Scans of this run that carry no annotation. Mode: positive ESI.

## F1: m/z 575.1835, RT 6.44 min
{259.091, 100}
{375.240, 75}
{504.293, 73}
{510.829, 70}
{257.229, 66}
{354.168, 66}
{497.335, 66}
{510.798, 65}
{537.832, 58}
{244.210, 57}
{260.092, 57}
{278.150, 57}
{517.339, 57}
{573.403, 57}
{179.039, 56}
{515.271, 55}
{573.282, 55}
{273.231, 54}
{195.076, 53}
{367.224, 52}
{217.123, 51}
{230.086, 51}
{511.356, 51}
{547.273, 51}
{303.159, 49}
{514.327, 49}
{529.311, 49}
{534.271, 49}

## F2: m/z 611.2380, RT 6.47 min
{567.348, 100}
{337.134, 96}
{553.304, 85}
{565.326, 82}
{523.354, 73}
{355.120, 71}
{609.365, 70}
{526.331, 67}
{187.151, 61}
{297.103, 58}
{349.083, 58}
{541.332, 58}
{158.970, 57}
{375.247, 57}
{521.329, 57}
{568.300, 57}
{497.281, 56}
{459.248, 54}
{175.145, 53}
{292.889, 53}
{569.309, 53}
{567.295, 52}
{595.288, 52}
{174.119, 51}
{274.222, 51}
{293.056, 51}
{376.242, 51}
{436.294, 51}

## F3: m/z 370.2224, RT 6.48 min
{227.125, 100}
{228.131, 40}
{165.087, 15}
{121.064, 14}
{327.230, 14}
{163.124, 12}
{166.094, 12}
{153.161, 10}
{287.240, 10}
{161.137, 9}
{353.670, 9}
{232.972, 9}
{368.694, 9}
{133.101, 9}
{191.965, 9}
{192.009, 9}
{353.008, 9}
{127.145, 8}
{147.122, 8}
{329.158, 8}
{331.191, 8}
{352.287, 8}
{147.074, 8}
{171.100, 8}
{240.882, 8}
{316.132, 8}
{165.160, 8}
{299.189, 8}

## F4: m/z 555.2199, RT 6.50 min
{553.311, 100}
{509.290, 20}
{465.301, 14}
{510.293, 8}
{513.315, 8}
{552.350, 8}
{511.279, 7}
{511.327, 6}
{516.341, 5}
{531.238, 5}
{475.217, 5}
{508.252, 5}
{513.284, 5}
{530.237, 5}
{135.122, 5}
{354.131, 4}
{214.173, 4}
{303.184, 4}
{483.761, 4}
{319.139, 4}
{237.032, 4}
{378.319, 4}
{534.235, 4}
{238.179, 4}
{553.197, 4}

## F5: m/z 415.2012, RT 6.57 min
{397.272, 100}
{379.260, 90}
{380.260, 43}
{123.042, 29}
{273.219, 27}
{141.051, 26}
{398.273, 24}
{275.235, 21}
{257.223, 21}
{199.146, 20}
{161.134, 20}
{311.201, 20}
{185.134, 17}
{399.243, 17}
{303.196, 16}
{107.090, 16}
{253.194, 16}
{159.114, 16}
{361.247, 15}
{338.257, 15}
{221.133, 15}
{255.214, 15}
{381.241, 14}
{337.247, 14}
{145.099, 13}
{173.133, 13}
{285.176, 13}
{191.140, 13}

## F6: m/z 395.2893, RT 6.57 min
{147.116, 100}
{161.132, 81}
{135.116, 65}
{393.213, 55}
{159.117, 50}
{121.100, 47}
{215.178, 46}
{145.105, 43}
{271.237, 39}
{107.082, 39}
{137.133, 38}
{105.067, 37}
{227.171, 36}
{298.260, 36}
{123.116, 36}
{297.255, 36}
{149.131, 33}
{163.146, 32}
{311.271, 30}
{201.163, 30}
{157.099, 26}
{161.100, 25}
{158.108, 24}
{213.158, 24}
{199.148, 24}
{200.156, 24}
{233.230, 24}
{97.104, 23}

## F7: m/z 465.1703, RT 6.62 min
{463.296, 100}
{133.089, 18}
{413.257, 17}
{444.222, 15}
{253.197, 15}
{318.169, 14}
{427.247, 14}
{449.724, 14}
{255.206, 13}
{432.689, 13}
{434.264, 13}
{453.124, 13}
{185.132, 13}
{189.163, 13}
{273.222, 13}
{311.230, 13}
{416.288, 13}
{451.253, 13}
{457.303, 13}
{460.263, 13}
{270.315, 13}
{384.759, 13}
{420.215, 13}
{355.212, 12}
{123.041, 12}
{149.134, 12}
{166.059, 12}
{187.146, 12}

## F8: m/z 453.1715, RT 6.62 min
{451.281, 100}
{231.138, 96}
{414.285, 82}
{451.205, 81}
{411.188, 79}
{450.341, 79}
{276.130, 78}
{145.102, 76}
{146.122, 76}
{149.054, 75}
{258.234, 75}
{273.156, 75}
{421.262, 74}
{299.103, 72}
{411.241, 69}
{153.062, 68}
{185.135, 68}
{215.170, 63}
{309.218, 63}
{434.251, 63}
{161.054, 62}
{399.304, 62}
{273.214, 60}
{429.232, 60}
{450.299, 60}
{398.060, 59}
{135.041, 57}
{435.297, 57}

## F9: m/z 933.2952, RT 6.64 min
{481.287, 100}
{845.498, 91}
{889.486, 81}
{846.496, 64}
{871.463, 59}
{427.277, 54}
{273.219, 53}
{257.231, 51}
{847.496, 48}
{891.487, 42}
{602.246, 42}
{255.209, 38}
{425.261, 38}
{597.237, 38}
{890.485, 36}
{915.456, 36}
{929.525, 34}
{278.207, 32}
{399.280, 32}
{878.503, 32}
{127.115, 31}
{828.469, 31}
{921.522, 30}
{220.931, 29}
{913.547, 29}
{199.062, 28}
{479.294, 28}
{423.308, 28}

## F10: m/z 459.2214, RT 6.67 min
{385.272, 100}
{441.299, 91}
{311.234, 63}
{185.078, 55}
{329.244, 49}
{395.259, 31}
{273.218, 24}
{423.289, 24}
{396.260, 23}
{312.235, 22}
{139.035, 21}
{442.300, 20}
{457.285, 17}
{443.317, 17}
{349.247, 17}
{121.100, 17}
{378.253, 16}
{159.117, 15}
{330.248, 15}
{217.159, 14}
{367.257, 14}
{203.134, 13}
{377.249, 13}
{368.261, 13}
{371.227, 12}
{448.236, 12}
{157.050, 12}
{193.089, 11}

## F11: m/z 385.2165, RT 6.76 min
{149.100, 100}
{319.281, 98}
{335.167, 97}
{121.065, 93}
{334.170, 89}
{314.954, 88}
{371.232, 86}
{203.911, 84}
{173.133, 82}
{249.984, 82}
{365.175, 82}
{269.187, 81}
{353.135, 77}
{231.207, 75}
{294.113, 75}
{248.966, 74}
{363.193, 74}
{149.020, 72}
{165.086, 72}
{185.118, 70}
{329.245, 70}
{325.209, 68}
{140.992, 67}
{360.211, 67}
{383.315, 67}
{235.102, 65}
{361.841, 65}
{296.065, 63}

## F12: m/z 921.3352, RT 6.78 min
{269.203, 100}
{477.253, 91}
{553.328, 80}
{919.493, 80}
{456.284, 75}
{677.969, 71}
{331.230, 69}
{217.159, 68}
{257.231, 68}
{395.365, 68}
{194.931, 66}
{742.888, 66}
{431.196, 62}
{651.218, 61}
{173.136, 59}
{448.251, 59}
{437.251, 58}
{274.224, 56}
{905.480, 56}
{149.945, 55}
{551.279, 55}
{917.534, 55}
{510.749, 54}
{648.241, 54}
{900.513, 54}
{187.146, 53}
{421.200, 53}
{153.055, 52}

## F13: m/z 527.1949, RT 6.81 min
{207.026, 100}
{513.314, 83}
{485.305, 57}
{273.219, 46}
{391.107, 46}
{181.021, 45}
{486.253, 43}
{525.298, 42}
{269.185, 42}
{483.309, 41}
{498.756, 39}
{466.230, 39}
{442.313, 38}
{488.241, 38}
{442.936, 37}
{161.160, 37}
{470.739, 37}
{439.288, 36}
{509.249, 35}
{511.231, 35}
{461.306, 35}
{428.261, 34}
{437.223, 34}
{493.234, 34}
{371.090, 33}
{472.740, 33}
{459.189, 33}
{484.234, 33}

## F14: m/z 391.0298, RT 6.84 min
{389.265, 100}
{149.022, 12}
{133.096, 11}
{297.257, 10}
{325.203, 8}
{389.178, 7}
{339.133, 7}
{185.121, 7}
{175.142, 6}
{305.169, 6}
{350.191, 6}
{353.068, 6}
{389.355, 6}
{164.956, 6}
{180.978, 6}
{352.171, 6}
{316.156, 6}
{366.858, 6}
{279.157, 5}
{325.283, 5}
{371.222, 5}
{203.100, 5}
{339.231, 5}
{381.142, 5}
{223.062, 5}
{249.114, 5}
{330.141, 5}
{333.276, 5}

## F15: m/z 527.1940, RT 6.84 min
{525.288, 100}
{391.104, 67}
{481.248, 53}
{251.126, 46}
{457.195, 46}
{501.238, 44}
{485.313, 41}
{462.725, 39}
{385.313, 38}
{506.782, 38}
{512.752, 38}
{524.607, 38}
{465.265, 37}
{470.220, 37}
{478.254, 37}
{516.752, 37}
{257.231, 36}
{393.255, 36}
{401.251, 36}
{464.254, 35}
{483.308, 35}
{484.295, 35}
{487.189, 35}
{490.701, 35}
{98.026, 34}
{171.141, 33}
{253.061, 33}
{411.878, 33}

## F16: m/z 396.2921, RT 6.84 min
{161.131, 100}
{159.117, 88}
{189.163, 75}
{147.115, 68}
{297.254, 67}
{135.116, 66}
{175.148, 66}
{105.069, 63}
{133.100, 61}
{201.160, 61}
{298.265, 59}
{347.690, 51}
{227.186, 48}
{320.128, 48}
{123.116, 47}
{180.031, 47}
{213.163, 46}
{145.118, 45}
{150.135, 43}
{284.257, 43}
{107.049, 43}
{107.081, 43}
{283.239, 43}
{199.147, 42}
{134.103, 40}
{162.132, 40}
{185.132, 40}
{228.171, 40}

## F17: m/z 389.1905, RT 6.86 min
{149.020, 100}
{387.191, 36}
{334.141, 33}
{370.121, 33}
{279.227, 31}
{386.427, 31}
{350.009, 30}
{177.121, 29}
{283.104, 28}
{239.067, 25}
{283.985, 25}
{371.228, 25}
{150.023, 24}
{280.762, 24}
{311.296, 24}
{235.893, 24}
{362.674, 24}
{192.086, 23}
{310.780, 23}
{313.223, 23}
{309.208, 23}
{317.170, 22}
{338.297, 22}
{369.133, 22}
{384.220, 22}
{355.675, 22}
{230.101, 20}
{204.187, 20}

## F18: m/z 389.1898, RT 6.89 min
{309.201, 100}
{149.022, 95}
{173.136, 93}
{387.258, 91}
{328.170, 89}
{192.958, 87}
{221.020, 84}
{267.089, 84}
{387.179, 82}
{318.915, 78}
{166.016, 76}
{275.888, 76}
{246.139, 75}
{120.986, 65}
{326.327, 65}
{327.219, 65}
{310.204, 60}

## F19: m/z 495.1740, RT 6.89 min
{452.279, 100}
{456.726, 31}
{455.269, 26}
{453.266, 24}
{321.154, 22}
{402.710, 22}
{336.659, 21}
{461.279, 21}
{107.092, 20}
{315.198, 20}
{463.727, 20}
{197.113, 19}
{492.291, 19}
{361.175, 18}
{198.086, 18}
{327.223, 18}
{225.166, 17}
{383.226, 17}
{394.970, 17}
{149.132, 17}
{222.045, 17}
{243.213, 17}
{173.074, 16}
{257.231, 16}
{288.006, 16}
{288.918, 16}
{399.244, 16}
{479.246, 16}

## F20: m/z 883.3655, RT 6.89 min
{425.265, 100}
{426.272, 22}
{273.219, 17}
{153.053, 17}
{437.303, 9}
{427.277, 8}
{274.219, 7}
{271.207, 7}
{219.096, 7}
{413.267, 6}
{187.151, 5}
{221.115, 5}
{495.262, 5}
{189.126, 5}
{165.125, 4}
{154.055, 4}
{201.161, 4}

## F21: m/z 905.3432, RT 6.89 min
{447.248, 100}
{448.253, 43}
{480.242, 24}
{449.259, 23}
{887.498, 21}
{481.247, 18}
{408.267, 16}
{389.271, 13}
{430.924, 13}
{435.248, 13}
{273.216, 12}
{862.515, 12}
{158.970, 12}
{173.014, 11}
{383.186, 11}
{888.506, 11}
{903.552, 11}
{465.220, 11}
{211.143, 11}
{861.514, 11}
{321.229, 10}
{199.154, 10}
{241.123, 10}
{459.281, 10}
{845.294, 10}
{479.237, 10}
{616.327, 9}
{177.125, 9}

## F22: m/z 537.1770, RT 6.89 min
{495.270, 100}
{496.271, 32}
{497.274, 15}
{347.174, 8}
{514.278, 6}
{477.241, 6}
{463.277, 6}
{280.132, 6}
{165.094, 5}
{207.060, 5}
{227.177, 5}
{145.099, 5}
{167.030, 5}
{409.100, 5}
{443.199, 5}
{270.161, 5}
{499.251, 5}
{518.227, 5}
{363.239, 5}
{420.675, 5}
{458.220, 5}
{501.273, 5}
{159.118, 4}
{275.155, 4}
{313.153, 4}
{472.215, 4}
{139.033, 4}
{177.125, 4}

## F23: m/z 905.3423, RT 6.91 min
{447.250, 100}
{448.257, 51}
{436.254, 41}
{449.256, 32}
{479.240, 30}
{435.246, 24}
{437.257, 20}
{393.248, 19}
{480.244, 19}
{481.251, 19}
{383.189, 17}
{903.571, 17}
{903.501, 16}
{273.221, 16}
{465.265, 15}
{465.224, 15}
{139.122, 13}
{241.807, 13}
{862.521, 13}
{281.125, 13}
{445.759, 13}
{243.102, 12}
{377.256, 12}
{495.272, 12}
{512.251, 12}
{509.208, 12}
{174.027, 11}
{652.403, 11}

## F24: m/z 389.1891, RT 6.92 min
{309.205, 100}
{323.158, 30}
{217.200, 29}
{327.234, 29}
{163.114, 28}
{153.058, 25}
{99.996, 23}
{319.203, 22}
{329.253, 22}
{371.245, 22}
{167.033, 21}
{351.052, 21}
{273.070, 20}
{380.187, 20}
{353.207, 20}
{309.159, 19}
{310.209, 19}
{291.169, 19}
{305.969, 19}

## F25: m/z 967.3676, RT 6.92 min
{495.270, 100}
{496.270, 36}
{497.270, 6}
{498.279, 5}
{513.279, 5}
{947.495, 4}
{963.517, 4}
{965.541, 4}

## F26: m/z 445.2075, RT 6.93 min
{385.269, 100}
{427.282, 73}
{428.284, 62}
{395.253, 52}
{386.276, 45}
{171.064, 44}
{139.038, 43}
{273.219, 40}
{367.264, 39}
{257.233, 37}
{396.258, 37}
{409.276, 37}
{399.250, 36}
{227.183, 32}
{442.283, 32}
{111.043, 32}
{125.095, 30}
{349.249, 28}
{429.290, 28}
{311.233, 27}
{443.307, 27}
{161.131, 27}
{377.244, 25}
{425.271, 25}
{159.115, 23}
{265.191, 23}
{357.206, 22}
{282.204, 22}

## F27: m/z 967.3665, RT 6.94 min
{495.270, 100}
{496.275, 29}
{497.280, 11}
{526.163, 9}
{893.525, 8}
{135.119, 8}
{327.223, 8}
{263.179, 8}
{275.242, 8}
{496.233, 8}
{280.079, 7}
{536.295, 7}
{870.719, 7}
{494.560, 7}
{409.166, 7}
{952.532, 7}
{965.555, 7}
{287.203, 7}
{525.264, 7}
{865.765, 7}
{965.470, 7}
{637.305, 7}
{498.257, 7}
{523.250, 7}
{905.562, 7}
{449.029, 6}
{453.260, 6}
{463.240, 6}

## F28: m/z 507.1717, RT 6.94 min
{467.276, 100}
{468.280, 53}
{469.282, 10}
{504.297, 10}
{449.814, 8}
{373.166, 8}
{421.240, 8}
{478.755, 8}
{470.251, 7}
{412.210, 7}
{230.093, 7}
{462.264, 7}
{497.251, 7}
{193.042, 7}
{478.899, 7}
{500.286, 7}
{302.236, 7}
{424.312, 7}
{145.102, 7}
{205.167, 7}
{243.205, 7}
{319.026, 7}
{454.235, 7}
{492.373, 7}
{243.111, 6}
{473.926, 6}
{468.755, 6}
{489.741, 6}

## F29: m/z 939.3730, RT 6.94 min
{467.275, 100}
{495.269, 86}
{468.279, 51}
{496.276, 31}
{937.502, 20}
{422.282, 16}
{226.952, 15}
{273.222, 15}
{514.280, 14}
{469.287, 13}
{466.534, 13}
{467.201, 12}
{879.437, 12}
{936.528, 12}
{425.266, 11}
{271.206, 10}
{557.300, 9}
{856.883, 9}
{865.490, 9}
{511.254, 9}
{681.331, 9}
{922.538, 9}
{191.023, 8}
{366.908, 8}
{471.304, 8}
{908.438, 8}
{397.291, 8}
{401.231, 8}

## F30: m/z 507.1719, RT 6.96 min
{467.275, 100}
{468.283, 36}
{505.354, 27}
{258.230, 14}
{504.316, 14}
{505.321, 13}
{491.230, 12}
{179.146, 12}
{381.162, 11}
{454.239, 11}
{406.181, 11}
{295.145, 10}
{505.268, 10}
{458.200, 9}
{136.039, 9}
{310.206, 9}
{111.040, 9}
{352.269, 9}
{185.075, 9}
{225.166, 9}
{281.192, 9}
{377.202, 9}
{424.222, 9}
{456.094, 9}
{463.263, 9}
{485.720, 9}
{177.088, 9}
{212.235, 9}

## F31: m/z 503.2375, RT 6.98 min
{485.324, 100}
{486.328, 33}
{457.295, 12}
{157.084, 11}
{467.315, 10}
{413.304, 9}
{487.328, 8}
{467.275, 8}
{458.296, 7}
{439.284, 7}
{201.168, 7}
{199.099, 7}
{153.085, 7}
{485.403, 6}
{139.072, 6}
{421.277, 6}
{423.285, 6}
{235.130, 6}
{397.172, 5}
{471.249, 5}
{183.061, 5}
{458.954, 5}
{469.293, 5}
{273.123, 5}
{482.738, 5}
{503.231, 5}
{130.090, 5}
{251.191, 5}

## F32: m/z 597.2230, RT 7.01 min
{551.295, 100}
{595.371, 61}
{552.302, 54}
{131.040, 25}
{277.068, 25}
{553.300, 25}
{362.158, 24}
{594.275, 24}
{158.962, 24}
{545.752, 24}
{573.284, 24}
{429.260, 23}
{133.098, 23}
{259.239, 23}
{566.293, 23}
{125.025, 22}
{274.957, 22}
{298.236, 22}
{298.996, 22}
{437.861, 21}
{414.880, 21}
{504.233, 20}
{534.335, 20}
{553.380, 20}
{565.234, 20}
{179.087, 20}
{223.101, 20}
{346.100, 20}

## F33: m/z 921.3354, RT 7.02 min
{258.226, 100}
{919.498, 94}
{917.511, 69}
{467.264, 66}
{226.951, 58}
{203.184, 56}
{231.104, 50}
{121.102, 50}
{384.704, 48}
{327.039, 47}
{373.104, 47}
{371.952, 46}
{151.080, 45}
{289.020, 45}
{323.053, 45}
{773.320, 45}
{789.958, 45}
{173.128, 44}
{333.199, 44}
{621.306, 44}
{621.341, 44}
{861.587, 44}
{871.451, 44}
{131.086, 42}
{431.274, 42}
{494.246, 42}
{591.355, 42}
{854.284, 42}

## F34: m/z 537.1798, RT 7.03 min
{263.055, 100}
{301.066, 76}
{535.282, 53}
{175.145, 51}
{385.156, 50}
{135.119, 48}
{455.200, 48}
{302.072, 47}
{495.280, 46}
{187.148, 39}
{303.082, 39}
{161.133, 36}
{264.055, 33}
{520.274, 32}
{189.163, 32}
{411.181, 31}
{152.155, 31}
{498.240, 30}
{315.084, 28}
{235.066, 27}
{499.305, 27}
{257.232, 27}
{496.285, 27}
{151.107, 26}
{455.150, 26}
{249.038, 25}
{149.131, 25}
{473.700, 25}

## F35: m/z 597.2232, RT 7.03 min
{551.296, 100}
{277.070, 72}
{552.305, 41}
{595.382, 30}
{557.306, 26}
{273.220, 25}
{594.526, 22}
{351.671, 20}
{488.741, 20}
{550.742, 20}
{503.242, 20}
{300.232, 20}
{273.054, 19}
{282.094, 19}
{584.319, 19}
{229.049, 19}
{285.183, 18}
{512.333, 17}
{577.772, 17}
{513.194, 17}
{272.216, 17}
{458.915, 17}
{320.213, 16}
{507.270, 16}
{509.279, 16}
{559.257, 16}
{137.095, 16}
{168.089, 16}

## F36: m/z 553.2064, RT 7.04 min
{551.355, 100}
{509.280, 34}
{123.116, 26}
{280.092, 25}
{207.066, 25}
{500.726, 23}
{199.118, 22}
{259.114, 22}
{137.132, 21}
{205.161, 21}
{267.057, 21}
{269.073, 21}
{399.192, 21}
{105.075, 20}
{526.262, 20}
{101.946, 20}
{249.031, 20}
{486.759, 19}
{512.248, 19}
{287.092, 19}
{257.234, 18}
{268.040, 18}
{311.999, 18}
{323.140, 18}
{483.888, 18}
{259.242, 18}
{173.123, 17}
{277.067, 17}

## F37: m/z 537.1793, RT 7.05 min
{315.084, 100}
{263.051, 88}
{301.070, 59}
{316.098, 56}
{264.062, 51}
{133.102, 50}
{161.130, 50}
{265.060, 48}
{203.180, 44}
{215.179, 44}
{249.042, 41}
{515.795, 41}
{437.264, 40}
{495.315, 38}
{217.078, 37}
{439.199, 35}
{493.282, 35}
{493.236, 33}
{329.105, 33}
{282.071, 32}
{469.238, 32}
{498.254, 32}
{173.130, 31}
{487.757, 31}
{274.227, 31}
{385.157, 31}
{317.099, 30}
{463.227, 30}

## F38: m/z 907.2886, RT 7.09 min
{467.274, 100}
{468.275, 66}
{637.265, 58}
{903.497, 53}
{905.457, 51}
{875.482, 49}
{707.352, 47}
{571.308, 46}
{863.481, 45}
{889.504, 45}
{315.220, 42}
{275.242, 41}
{771.464, 40}
{448.259, 39}
{720.345, 39}
{435.273, 38}
{201.154, 37}
{273.212, 37}
{495.312, 37}
{865.390, 37}
{883.933, 37}
{447.243, 36}
{579.328, 36}
{868.546, 36}
{430.892, 35}
{444.265, 35}
{509.290, 35}
{816.709, 35}

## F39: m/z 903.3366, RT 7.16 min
{629.274, 100}
{885.476, 98}
{255.205, 90}
{273.216, 87}
{203.139, 85}
{837.542, 79}
{285.163, 73}
{322.839, 67}
{884.506, 63}
{475.260, 62}
{257.219, 61}
{183.118, 60}
{883.544, 60}
{886.565, 60}
{626.909, 59}
{900.072, 59}
{508.243, 57}
{826.260, 57}
{445.191, 55}
{442.314, 54}
{235.136, 51}
{900.477, 51}
{413.313, 49}
{427.268, 49}
{447.234, 49}
{581.312, 49}
{746.820, 49}
{856.567, 49}

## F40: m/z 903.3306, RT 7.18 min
{862.528, 100}
{480.246, 98}
{887.477, 81}
{209.052, 76}
{575.306, 72}
{841.532, 72}
{901.545, 71}
{899.529, 68}
{793.469, 67}
{290.921, 61}
{583.295, 61}
{883.475, 61}
{127.112, 59}
{430.907, 59}
{587.290, 58}
{861.511, 58}
{413.260, 56}
{519.324, 54}
{108.091, 53}
{273.227, 53}
{453.216, 53}
{193.083, 52}
{459.252, 52}
{487.242, 52}
{415.249, 51}
{421.223, 51}
{467.275, 51}
{649.386, 51}

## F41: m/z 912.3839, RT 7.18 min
{467.274, 100}
{468.279, 37}
{273.217, 24}
{909.465, 20}
{908.471, 15}
{868.484, 15}
{910.485, 12}
{469.284, 12}
{395.262, 10}
{275.238, 10}
{793.537, 9}
{593.238, 8}
{910.446, 8}
{135.121, 8}
{875.480, 8}
{174.135, 7}
{559.251, 7}
{578.274, 7}
{203.150, 7}
{867.467, 7}
{242.937, 7}
{495.264, 7}
{598.224, 7}
{873.536, 7}
{831.444, 7}
{107.081, 7}
{197.085, 7}
{306.031, 7}

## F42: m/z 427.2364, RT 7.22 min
{151.074, 100}
{409.311, 42}
{152.079, 26}
{179.105, 20}
{189.160, 18}
{217.194, 18}
{163.149, 17}
{231.210, 17}
{226.948, 17}
{178.096, 17}
{410.307, 17}
{193.118, 17}
{205.122, 16}
{180.111, 16}
{425.211, 15}
{191.106, 15}
{275.238, 15}
{165.092, 13}
{311.292, 13}
{174.145, 13}
{189.204, 13}
{273.181, 13}
{260.250, 12}
{187.147, 11}
{257.222, 11}
{219.172, 11}
{370.285, 11}
{410.744, 11}

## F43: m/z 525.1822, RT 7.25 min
{523.303, 100}
{522.591, 62}
{482.260, 61}
{481.283, 57}
{483.263, 53}
{493.750, 53}
{275.235, 52}
{495.263, 48}
{437.234, 41}
{133.986, 40}
{321.189, 40}
{477.235, 39}
{413.733, 37}
{501.758, 37}
{507.718, 37}
{461.230, 35}
{453.752, 35}
{243.089, 34}
{310.913, 34}
{480.728, 34}
{273.214, 33}
{485.742, 33}
{509.243, 33}
{298.346, 32}
{419.228, 32}
{454.746, 32}
{475.220, 32}
{244.098, 32}

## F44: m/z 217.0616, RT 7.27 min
{155.098, 100}
{215.085, 99}
{176.975, 73}
{175.084, 69}
{159.045, 63}
{215.128, 60}
{160.983, 54}
{184.150, 53}
{208.997, 50}

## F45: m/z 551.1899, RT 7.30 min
{189.092, 100}
{469.350, 100}
{469.298, 88}
{378.249, 80}
{507.257, 76}
{503.286, 74}
{256.141, 72}
{451.334, 64}
{476.733, 64}
{245.117, 63}
{413.225, 63}
{227.210, 59}
{147.009, 58}
{541.282, 57}
{252.053, 56}
{239.141, 55}
{255.212, 55}
{273.215, 55}
{173.134, 54}
{429.286, 54}
{137.020, 53}
{347.199, 53}
{513.732, 52}
{147.122, 50}
{161.130, 50}
{203.154, 50}
{469.242, 50}
{106.116, 49}

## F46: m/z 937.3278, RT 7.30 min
{935.502, 100}
{273.218, 69}
{934.507, 59}
{894.503, 53}
{243.146, 47}
{513.272, 46}
{923.560, 46}
{893.532, 44}
{852.544, 43}
{294.182, 40}
{864.534, 39}
{917.577, 39}
{925.493, 39}
{581.116, 38}
{852.601, 36}
{269.084, 35}
{448.237, 35}
{616.314, 35}
{919.486, 35}
{933.493, 35}
{401.267, 34}
{663.320, 34}
{331.119, 34}
{846.523, 34}
{627.334, 33}
{932.623, 33}
{934.464, 33}
{325.218, 32}

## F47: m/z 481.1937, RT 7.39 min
{149.025, 100}
{373.150, 97}
{366.203, 95}
{420.080, 89}
{153.053, 83}
{385.708, 83}
{470.742, 79}
{259.977, 78}
{450.193, 78}
{438.699, 68}
{310.128, 67}
{392.183, 67}
{151.070, 65}
{251.103, 65}
{271.091, 63}
{276.256, 63}
{405.238, 63}
{479.258, 63}
{256.217, 62}
{329.206, 60}
{394.235, 57}
{448.754, 56}
{441.225, 51}

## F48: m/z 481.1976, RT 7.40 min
{479.267, 100}
{273.216, 68}
{426.721, 51}
{435.206, 47}
{459.259, 46}
{133.087, 42}
{317.134, 42}
{445.242, 41}
{477.775, 41}
{165.082, 40}
{260.947, 39}
{317.676, 39}
{331.181, 39}
{438.308, 39}
{467.355, 39}
{471.209, 39}
{211.126, 38}
{380.233, 38}
{408.727, 38}
{464.752, 38}
{469.754, 38}
{471.248, 38}
{191.141, 37}
{283.176, 37}
{468.233, 37}
{153.127, 37}
{183.209, 37}
{453.768, 37}

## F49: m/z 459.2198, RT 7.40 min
{385.270, 100}
{442.301, 59}
{441.297, 59}
{367.263, 58}
{457.299, 44}
{395.255, 38}
{161.131, 37}
{377.254, 35}
{259.169, 35}
{311.236, 34}
{456.280, 34}
{225.154, 30}
{173.100, 29}
{114.951, 28}
{257.224, 26}
{329.242, 26}
{448.750, 25}
{111.045, 25}
{204.142, 25}
{268.933, 25}
{149.132, 24}
{145.098, 23}
{349.249, 23}
{188.996, 23}
{149.098, 22}
{399.221, 22}
{270.152, 22}
{337.230, 22}

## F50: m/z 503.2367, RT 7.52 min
{393.241, 100}
{439.279, 98}
{429.294, 75}
{109.101, 62}
{111.042, 55}
{457.284, 51}
{439.233, 50}
{472.246, 48}
{273.217, 43}
{266.166, 39}
{377.116, 34}
{460.224, 34}
{474.267, 34}
{95.085, 33}
{162.053, 33}
{177.162, 33}
{451.283, 33}
{159.114, 32}
{220.216, 32}
{155.069, 31}
{183.099, 31}
{251.178, 31}
{441.759, 31}
{468.226, 31}
{489.776, 31}
{127.049, 31}
{383.267, 31}
{485.337, 31}

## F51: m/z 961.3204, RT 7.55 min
{917.502, 100}
{959.514, 59}
{918.513, 46}
{163.141, 43}
{919.526, 35}
{509.313, 30}
{273.223, 29}
{445.905, 29}
{922.483, 29}
{407.123, 27}
{461.271, 26}
{499.244, 26}
{851.571, 26}
{920.541, 26}
{940.511, 26}
{959.721, 26}
{184.118, 26}
{233.126, 25}
{449.256, 25}
{946.594, 25}
{226.943, 24}
{459.260, 24}
{895.070, 24}
{914.413, 24}
{919.752, 24}
{342.205, 24}
{521.171, 24}
{256.217, 23}

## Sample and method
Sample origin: Cyanobacteria
Instrument: maXis
Preparation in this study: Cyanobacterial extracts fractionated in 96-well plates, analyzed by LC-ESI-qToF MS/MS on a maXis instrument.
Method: LC-ESI-qToF MS/MS, maXis
Dataset: Cyanobacteria
